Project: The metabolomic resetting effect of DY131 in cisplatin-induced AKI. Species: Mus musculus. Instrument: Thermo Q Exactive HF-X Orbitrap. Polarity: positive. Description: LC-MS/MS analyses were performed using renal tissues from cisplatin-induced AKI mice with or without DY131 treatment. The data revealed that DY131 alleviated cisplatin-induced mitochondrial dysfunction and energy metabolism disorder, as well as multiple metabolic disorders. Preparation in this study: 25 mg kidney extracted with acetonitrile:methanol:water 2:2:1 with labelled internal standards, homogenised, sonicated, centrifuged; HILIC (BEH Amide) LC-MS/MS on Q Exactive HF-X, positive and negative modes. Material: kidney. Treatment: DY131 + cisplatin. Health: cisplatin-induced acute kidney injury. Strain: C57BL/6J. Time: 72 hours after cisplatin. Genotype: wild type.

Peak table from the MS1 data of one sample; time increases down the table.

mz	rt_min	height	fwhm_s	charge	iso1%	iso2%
184.9	5.59	2.4e5	6	-	-	-
378.8	5.59	1.9e5	5	-	-	-
282.9	5.59	1.6e5	4	-	-	-
376.9	5.59	8.0e4	8	-	-	-
584.8	5.60	3.5e5	5	-	-	-
964.7	5.60	1.3e5	5	-	-	-
220.9	5.60	1.3e5	6	-	-	-
815.7	5.60	1.0e5	5	-	-	-
123.9	5.60	8.1e4	7	-	-	-
434.9	5.62	3.9e5	5	-	-	-
472.8	5.62	3.7e5	6	-	-	-
1020.7	5.62	3.3e5	4	-	-	-
136.5	5.62	3.2e5	5	-	-	-
570.8	5.62	3.0e5	6	-	-	-
826.8	5.62	3.0e5	5	-	-	-
728.8	5.62	2.9e5	4	-	-	-
112.9	5.62	2.5e5	8	-	-	-
488.8	5.62	2.0e5	5	-	-	-
670.8	5.62	2.0e5	4	-	-	-
318.9	5.62	1.8e5	5	-	-	-
586.8	5.62	1.6e5	5	-	-	-
233.9	5.62	1.5e5	4	-	-	-
768.7	5.62	1.4e5	5	-	-	-
194.9	5.62	1.3e5	3	-	-	-
414.9	5.62	1.1e5	7	-	-	-
82.0	5.62	1.0e5	5	-	-	-
297.9	5.62	1.0e5	8	-	-	-
308.9	5.62	8.9e4	5	-	-	-
866.7	5.63	2.1e5	5	-	-	-
804.7	5.63	1.6e5	5	-	-	-
201.9	5.63	1.3e5	11	-	-	-
388.9	5.63	1.2e5	5	-	-	-
786.7	5.63	6.9e4	5	-	-	-
150.9	5.63	6.6e4	6	-	-	-
274.9	5.65	1.7e5	8	-	-	-
279.0	5.65	1.2e5	11	-	-	-
218.9	5.66	2.7e5	11	-	-	-
165.0	5.66	2.6e5	5	1	14	-
330.8	5.66	2.5e5	7	-	-	-
412.8	5.66	1.3e5	4	-	-	-
